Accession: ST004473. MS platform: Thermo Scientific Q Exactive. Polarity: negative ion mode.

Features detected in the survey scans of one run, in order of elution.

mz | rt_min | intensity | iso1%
474.137 | 11.41 | 3.7e4 | -
407.136 | 11.41 | 3.7e4 | -
145.030 | 11.43 | 3.6e5 | -
87.027 | 11.43 | 3.2e5 | -
159.103 | 11.43 | 3.8e4 | -
114.016 | 11.45 | 5.3e4 | -
85.018 | 11.45 | 4.6e4 | -
207.031 | 11.45 | 4.5e4 | -
144.027 | 11.45 | 3.8e4 | -
207.058 | 11.48 | 2.9e5 | -
130.061 | 11.48 | 1.2e5 | -
140.963 | 11.48 | 9.4e4 | -
145.003 | 11.48 | 7.8e4 | -
250.145 | 11.48 | 6.7e4 | -
137.987 | 11.48 | 4.4e4 | -
179.038 | 11.50 | 3.8e5 | -
359.125 | 11.50 | 3.7e5 | 20
76.039 | 11.50 | 3.0e5 | -
158.034 | 11.50 | 1.6e5 | -
220.948 | 11.50 | 1.6e5 | -
265.148 | 11.50 | 8.6e4 | -
135.030 | 11.50 | 5.0e4 | -
381.107 | 11.50 | 4.9e4 | -
343.066 | 11.50 | 4.7e4 | -
242.052 | 11.50 | 4.0e4 | -
116.111 | 11.52 | 1.9e5 | -
269.059 | 11.52 | 8.4e4 | -
95.976 | 11.52 | 7.4e4 | -
545.208 | 11.52 | 5.7e4 | -
138.067 | 11.52 | 5.2e4 | -
189.047 | 11.52 | 3.8e4 | -
156.027 | 11.55 | 3.7e5 | -
222.047 | 11.55 | 3.4e5 | -
174.038 | 11.55 | 1.9e5 | -
110.045 | 11.55 | 1.8e5 | -
219.010 | 11.55 | 1.5e5 | -
249.069 | 11.55 | 9.2e4 | -
245.054 | 11.55 | 4.7e4 | -
129.050 | 11.55 | 4.0e4 | -
91.027 | 11.55 | 3.8e4 | -
117.019 | 11.57 | 4.4e5 | -
131.035 | 11.57 | 1.5e5 | -
156.067 | 11.57 | 1.0e5 | -
297.153 | 11.57 | 8.7e4 | -
301.152 | 11.57 | 7.4e4 | -
288.054 | 11.57 | 7.1e4 | -
372.129 | 11.57 | 7.0e4 | -
339.200 | 11.57 | 6.8e4 | -
461.149 | 11.57 | 5.2e4 | -
231.074 | 11.57 | 4.4e4 | -
559.209 | 11.57 | 4.2e4 | -
103.022 | 11.59 | 4.3e5 | -
125.053 | 11.59 | 1.7e5 | -
563.231 | 11.59 | 1.2e5 | -
107.042 | 11.59 | 1.0e5 | -
325.185 | 11.59 | 1.0e5 | -
365.147 | 11.59 | 8.9e4 | -
75.063 | 11.59 | 6.1e4 | -
259.077 | 11.59 | 6.0e4 | -
116.080 | 11.59 | 5.5e4 | -
168.070 | 11.59 | 4.7e4 | -
378.378 | 11.59 | 4.7e4 | -
90.046 | 11.59 | 4.4e4 | -
393.142 | 11.61 | 4.2e5 | -
179.038 | 11.61 | 3.5e5 | -
357.109 | 11.61 | 2.2e5 | 30
113.024 | 11.61 | 1.8e5 | -
165.059 | 11.61 | 1.1e5 | -
334.128 | 11.61 | 1.1e5 | -
86.024 | 11.61 | 6.9e4 | -
143.035 | 11.61 | 6.5e4 | -
350.155 | 11.61 | 5.1e4 | -
167.997 | 11.61 | 5.1e4 | -
118.083 | 11.64 | 4.2e5 | -
123.092 | 11.64 | 3.0e5 | -
371.387 | 11.64 | 2.6e5 | -
167.134 | 11.64 | 2.6e5 | -
373.126 | 11.64 | 2.5e5 | -
379.380 | 11.64 | 2.5e5 | -
365.140 | 11.64 | 2.5e5 | -
158.939 | 11.64 | 2.2e5 | -
104.062 | 11.64 | 1.9e5 | -
184.152 | 11.64 | 1.9e5 | -
91.059 | 11.64 | 1.7e5 | -
221.157 | 11.64 | 1.5e5 | -
433.160 | 11.64 | 1.5e5 | -
130.134 | 11.64 | 1.4e5 | -
130.041 | 11.64 | 1.3e5 | -
210.076 | 11.64 | 9.9e4 | -
326.097 | 11.64 | 7.9e4 | -
331.114 | 11.64 | 7.5e4 | -
136.102 | 11.64 | 6.8e4 | -
248.196 | 11.64 | 6.7e4 | -
219.046 | 11.64 | 6.6e4 | -
244.215 | 11.64 | 6.3e4 | -
154.124 | 11.64 | 5.4e4 | -
564.234 | 11.66 | 3.9e5 | -
377.139 | 11.66 | 3.5e5 | -
117.033 | 11.66 | 3.3e5 | -
239.077 | 11.66 | 3.1e5 | -
153.059 | 11.66 | 2.8e5 | -
316.171 | 11.66 | 2.6e5 | -
205.051 | 11.66 | 2.5e5 | -
453.163 | 11.66 | 2.4e5 | -
88.040 | 11.66 | 2.2e5 | -
201.071 | 11.66 | 1.9e5 | -
86.051 | 11.66 | 1.5e5 | -
278.118 | 11.66 | 1.2e5 | -
228.082 | 11.66 | 1.2e5 | -
230.078 | 11.66 | 9.9e4 | -
343.074 | 11.66 | 9.0e4 | -
225.054 | 11.66 | 7.5e4 | -
308.129 | 11.66 | 7.1e4 | -
543.192 | 11.66 | 5.8e4 | -
377.913 | 11.66 | 5.7e4 | -
378.382 | 11.66 | 5.7e4 | -
287.090 | 11.66 | 5.2e4 | -
147.048 | 11.66 | 4.8e4 | -
156.027 | 11.68 | 4.1e5 | -
211.073 | 11.68 | 3.5e5 | -
369.153 | 11.68 | 3.5e5 | -
110.045 | 11.68 | 3.4e5 | -
309.132 | 11.68 | 3.2e5 | -
120.057 | 11.68 | 3.0e5 | -
378.910 | 11.68 | 2.9e5 | -
370.931 | 11.68 | 2.6e5 | -
232.077 | 11.68 | 2.2e5 | -
430.178 | 11.68 | 1.8e5 | -
317.118 | 11.68 | 1.6e5 | -
376.143 | 11.68 | 1.4e5 | -
311.169 | 11.68 | 1.2e5 | -
151.059 | 11.68 | 1.1e5 | -
619.244 | 11.68 | 1.1e5 | -
567.233 | 11.68 | 1.0e5 | -
195.051 | 11.68 | 9.0e4 | -
121.042 | 11.68 | 7.8e4 | -
397.156 | 11.68 | 7.6e4 | -
93.039 | 11.68 | 7.0e4 | -
138.056 | 11.68 | 6.7e4 | -
579.225 | 11.68 | 6.0e4 | -
128.005 | 11.68 | 5.7e4 | -
353.149 | 11.68 | 5.5e4 | -
135.048 | 11.71 | 3.7e5 | -
243.091 | 11.71 | 2.2e5 | -
71.014 | 11.71 | 1.5e5 | -
99.027 | 11.71 | 1.4e5 | -
367.154 | 11.71 | 1.1e5 | -
121.033 | 11.71 | 9.5e4 | -
392.139 | 11.71 | 8.1e4 | -
215.033 | 11.71 | 7.8e4 | -
255.090 | 11.71 | 7.3e4 | -
182.066 | 11.71 | 7.2e4 | -
180.060 | 11.71 | 5.6e4 | -
107.053 | 11.71 | 5.5e4 | -
223.156 | 11.71 | 5.0e4 | -
102.046 | 11.73 | 3.5e5 | -
120.045 | 11.73 | 2.3e5 | -
186.077 | 11.73 | 2.2e5 | -
185.047 | 11.73 | 1.5e5 | -
161.045 | 11.73 | 1.3e5 | -
275.108 | 11.73 | 7.0e4 | -
283.053 | 11.73 | 6.5e4 | -
316.121 | 11.73 | 5.1e4 | -
101.013 | 11.73 | 5.1e4 | -
74.044 | 11.75 | 3.6e5 | -
77.015 | 11.75 | 2.4e5 | -
123.092 | 11.75 | 1.7e5 | -
148.997 | 11.75 | 1.7e5 | -
167.135 | 11.75 | 1.6e5 | -
105.073 | 11.75 | 1.5e5 | -
116.032 | 11.75 | 1.5e5 | -
371.391 | 11.75 | 1.4e5 | -
149.114 | 11.75 | 1.1e5 | -
221.159 | 11.75 | 1.0e5 | -
232.085 | 11.75 | 8.5e4 | -
372.160 | 11.75 | 8.0e4 | -
115.007 | 11.75 | 6.9e4 | -
266.076 | 11.75 | 6.9e4 | -
147.039 | 11.75 | 6.7e4 | -
136.001 | 11.75 | 5.7e4 | -
152.047 | 11.75 | 5.6e4 | -
89.016 | 11.75 | 5.5e4 | -
243.973 | 11.75 | 5.4e4 | -
247.948 | 11.75 | 5.3e4 | -
232.013 | 11.75 | 5.1e4 | -
377.908 | 11.75 | 4.8e4 | -
244.217 | 11.75 | 4.5e4 | -
89.070 | 11.75 | 3.8e4 | -
118.001 | 11.78 | 2.7e5 | -
378.912 | 11.78 | 2.2e5 | -
379.384 | 11.78 | 2.2e5 | -
123.005 | 11.78 | 1.8e5 | -
105.004 | 11.78 | 1.6e5 | -
152.056 | 11.78 | 1.1e5 | -
184.154 | 11.78 | 1.1e5 | -
413.116 | 11.78 | 1.0e5 | -
220.949 | 11.78 | 1.0e5 | -
116.026 | 11.78 | 6.8e4 | -
120.987 | 11.78 | 6.5e4 | -
212.068 | 11.78 | 6.3e4 | -
377.916 | 11.78 | 5.7e4 | -
455.142 | 11.78 | 5.0e4 | -
85.018 | 11.78 | 4.0e4 | -
331.098 | 11.80 | 6.6e4 | -
269.086 | 11.80 | 4.5e4 | -
116.035 | 11.80 | 4.4e4 | -
289.050 | 11.82 | 2.4e5 | -
114.056 | 11.82 | 8.1e4 | -
141.071 | 11.85 | 8.8e4 | -
116.972 | 11.85 | 5.8e4 | -
172.142 | 11.85 | 5.7e4 | -
197.020 | 11.85 | 5.0e4 | -
378.386 | 11.85 | 4.7e4 | -
227.087 | 11.87 | 3.5e5 | -
185.154 | 11.87 | 1.6e5 | -
262.123 | 11.87 | 1.2e5 | -
322.145 | 11.87 | 6.6e4 | -
213.186 | 11.87 | 5.6e4 | -
186.104 | 11.87 | 5.2e4 | -
379.064 | 11.87 | 3.8e4 | -
140.963 | 11.89 | 9.1e4 | -
92.062 | 11.89 | 9.1e4 | -
283.998 | 11.89 | 5.7e4 | -
367.028 | 11.89 | 5.7e4 | -
244.113 | 11.92 | 3.2e5 | -
377.131 | 11.92 | 4.9e4 | -
202.049 | 11.92 | 4.9e4 | -
283.007 | 11.92 | 3.7e4 | -
183.061 | 11.97 | 7.0e4 | -
94.005 | 11.97 | 6.8e4 | -
179.038 | 11.99 | 3.4e5 | -
148.953 | 11.99 | 4.3e4 | -
134.036 | 11.99 | 4.3e4 | -
243.082 | 11.99 | 4.1e4 | -
112.052 | 12.01 | 3.2e5 | -
184.997 | 12.04 | 7.5e4 | -
261.067 | 12.04 | 4.0e4 | -
141.071 | 12.06 | 8.9e4 | -
74.016 | 12.09 | 4.7e4 | -
160.025 | 12.11 | 5.5e4 | -
381.107 | 12.11 | 4.4e4 | -
106.041 | 12.14 | 2.4e5 | -
96.977 | 12.16 | 1.4e5 | -
162.068 | 12.21 | 5.5e4 | -
285.121 | 12.23 | 5.7e4 | -
94.951 | 12.26 | 6.2e4 | -
123.989 | 12.26 | 6.0e4 | -
95.011 | 12.31 | 5.4e4 | -
94.952 | 12.31 | 4.6e4 | -
103.040 | 12.36 | 1.5e5 | -
116.973 | 12.41 | 5.2e4 | -
115.051 | 12.43 | 2.1e5 | -
95.010 | 12.48 | 6.2e4 | -
100.986 | 12.55 | 9.8e4 | -
182.989 | 12.58 | 3.8e4 | -
204.913 | 12.60 | 5.0e4 | -
162.960 | 12.63 | 2.8e5 | -
188.939 | 12.63 | 1.7e5 | -
112.937 | 12.63 | 4.6e4 | -
143.991 | 12.65 | 8.4e4 | -
246.981 | 12.70 | 1.3e5 | -
270.943 | 12.70 | 1.0e5 | -
294.904 | 12.70 | 5.8e4 | -
310.935 | 12.70 | 4.6e4 | -
193.035 | 12.70 | 4.2e4 | -
204.971 | 12.73 | 2.6e5 | -
101.981 | 12.73 | 4.8e4 | -
334.897 | 12.73 | 4.3e4 | -
228.932 | 12.75 | 1.9e5 | -
196.994 | 12.75 | 1.3e5 | -
144.975 | 12.75 | 6.7e4 | -
286.974 | 12.75 | 6.3e4 | -
198.954 | 12.75 | 4.9e4 | -
268.925 | 12.75 | 3.8e4 | -
181.010 | 12.77 | 3.4e5 | -
328.985 | 12.77 | 4.4e4 | -
173.957 | 12.80 | 4.9e4 | -
154.947 | 12.82 | 2.8e5 | -
223.020 | 12.82 | 1.2e5 | -
245.997 | 12.87 | 1.3e5 | -
246.042 | 12.87 | 9.9e4 | -
285.990 | 12.87 | 4.1e4 | -
272.108 | 12.92 | 2.2e5 | -
88.040 | 12.92 | 1.7e5 | -
262.029 | 12.92 | 4.4e4 | -
118.011 | 12.94 | 3.0e5 | -
202.033 | 12.94 | 1.7e5 | -
234.976 | 12.94 | 1.6e5 | -
305.079 | 12.94 | 1.3e5 | -
303.055 | 12.94 | 1.0e5 | -
303.131 | 12.94 | 6.6e4 | -
341.094 | 12.94 | 6.5e4 | -
176.010 | 12.94 | 5.4e4 | -
327.061 | 12.94 | 4.6e4 | -
125.097 | 12.94 | 4.2e4 | -
216.028 | 12.94 | 3.8e4 | -
102.056 | 12.97 | 2.5e5 | -
168.028 | 12.97 | 1.6e5 | -
180.051 | 12.97 | 1.0e5 | -
400.132 | 12.97 | 7.3e4 | -
309.068 | 12.97 | 7.1e4 | -
287.086 | 12.97 | 6.9e4 | -
249.016 | 12.97 | 4.7e4 | -
175.061 | 12.97 | 4.6e4 | -
350.123 | 12.97 | 4.2e4 | -
128.035 | 12.99 | 4.2e5 | 6
158.043 | 12.99 | 3.2e5 | -
222.036 | 12.99 | 2.1e5 | 8
140.033 | 12.99 | 7.2e4 | -
334.064 | 12.99 | 6.7e4 | -
422.114 | 12.99 | 6.5e4 | -
235.987 | 12.99 | 5.0e4 | -
363.077 | 12.99 | 4.1e4 | -
123.902 | 13.01 | 3.3e5 | -
281.073 | 13.01 | 2.1e5 | 9
294.013 | 13.01 | 1.5e5 | -
125.900 | 13.01 | 1.5e5 | -
293.029 | 13.01 | 1.1e5 | -
278.001 | 13.01 | 7.8e4 | -
174.008 | 13.01 | 7.3e4 | -
282.057 | 13.01 | 7.3e4 | -
295.025 | 13.01 | 4.8e4 | -
275.056 | 13.01 | 4.1e4 | -
292.017 | 13.04 | 3.5e5 | -
462.115 | 13.04 | 2.4e5 | -
197.568 | 13.04 | 1.8e5 | -
235.954 | 13.04 | 1.5e5 | -
233.992 | 13.04 | 1.2e5 | -
242.098 | 13.04 | 1.2e5 | -
125.899 | 13.04 | 9.8e4 | -
353.050 | 13.04 | 7.8e4 | -
89.926 | 13.04 | 6.4e4 | -
296.009 | 13.04 | 5.4e4 | -
300.002 | 13.04 | 4.5e4 | -
276.040 | 13.04 | 4.4e4 | -
214.039 | 13.04 | 4.1e4 | -
232.925 | 13.04 | 4.1e4 | -
141.071 | 13.06 | 7.2e4 | -
130.135 | 13.06 | 6.5e4 | -
192.911 | 13.09 | 3.7e5 | -
285.002 | 13.09 | 2.2e5 | -
147.030 | 13.09 | 1.3e5 | -
138.971 | 13.09 | 1.3e5 | -
237.953 | 13.09 | 7.4e4 | -
203.056 | 13.09 | 7.1e4 | -
216.019 | 13.09 | 6.8e4 | -
100.004 | 13.09 | 4.5e4 | -
173.045 | 13.09 | 4.1e4 | -
141.056 | 13.09 | 4.1e4 | -
245.097 | 13.11 | 2.0e5 | -
409.001 | 13.11 | 9.2e4 | -
117.056 | 13.11 | 8.8e4 | -
137.024 | 13.11 | 8.3e4 | -
112.999 | 13.11 | 4.7e4 | -
271.938 | 13.11 | 4.7e4 | -
120.938 | 13.11 | 4.1e4 | -
178.963 | 13.13 | 4.4e5 | -
195.927 | 13.13 | 3.6e5 | -
196.932 | 13.13 | 3.5e5 | -
314.877 | 13.13 | 2.6e5 | -
261.835 | 13.13 | 1.9e5 | -
176.917 | 13.13 | 1.6e5 | -
156.927 | 13.13 | 1.3e5 | -
232.883 | 13.13 | 8.3e4 | -
434.826 | 13.13 | 8.2e4 | -
330.842 | 13.13 | 7.7e4 | -
254.949 | 13.13 | 7.3e4 | -
234.981 | 13.13 | 7.3e4 | -
95.952 | 13.13 | 7.0e4 | -
114.020 | 13.13 | 6.7e4 | -
122.022 | 13.13 | 5.9e4 | -
136.952 | 13.13 | 4.5e4 | -
218.914 | 13.13 | 4.5e4 | -
352.833 | 13.13 | 4.0e4 | -
260.840 | 13.16 | 2.8e5 | -
197.885 | 13.16 | 2.2e5 | -
218.905 | 13.16 | 2.0e5 | -
456.809 | 13.16 | 1.8e5 | -
492.880 | 13.16 | 1.5e5 | -
132.900 | 13.16 | 1.0e5 | -
143.916 | 13.16 | 9.1e4 | -
528.950 | 13.16 | 9.0e4 | -
130.034 | 13.16 | 7.3e4 | -
612.829 | 13.16 | 7.3e4 | -
338.855 | 13.16 | 6.0e4 | -
100.960 | 13.16 | 6.0e4 | -
292.895 | 13.16 | 6.0e4 | -
185.082 | 13.16 | 5.6e4 | -
152.918 | 13.16 | 4.4e4 | -
103.040 | 13.18 | 2.4e5 | -
238.892 | 13.18 | 1.6e5 | -
294.831 | 13.18 | 1.2e5 | -
320.828 | 13.18 | 1.2e5 | -
318.827 | 13.18 | 8.5e4 | -
194.891 | 13.18 | 8.4e4 | -
159.894 | 13.18 | 8.1e4 | -
198.881 | 13.18 | 7.7e4 | -
314.829 | 13.18 | 7.5e4 | -
98.987 | 13.18 | 7.5e4 | -
176.933 | 13.18 | 6.8e4 | -
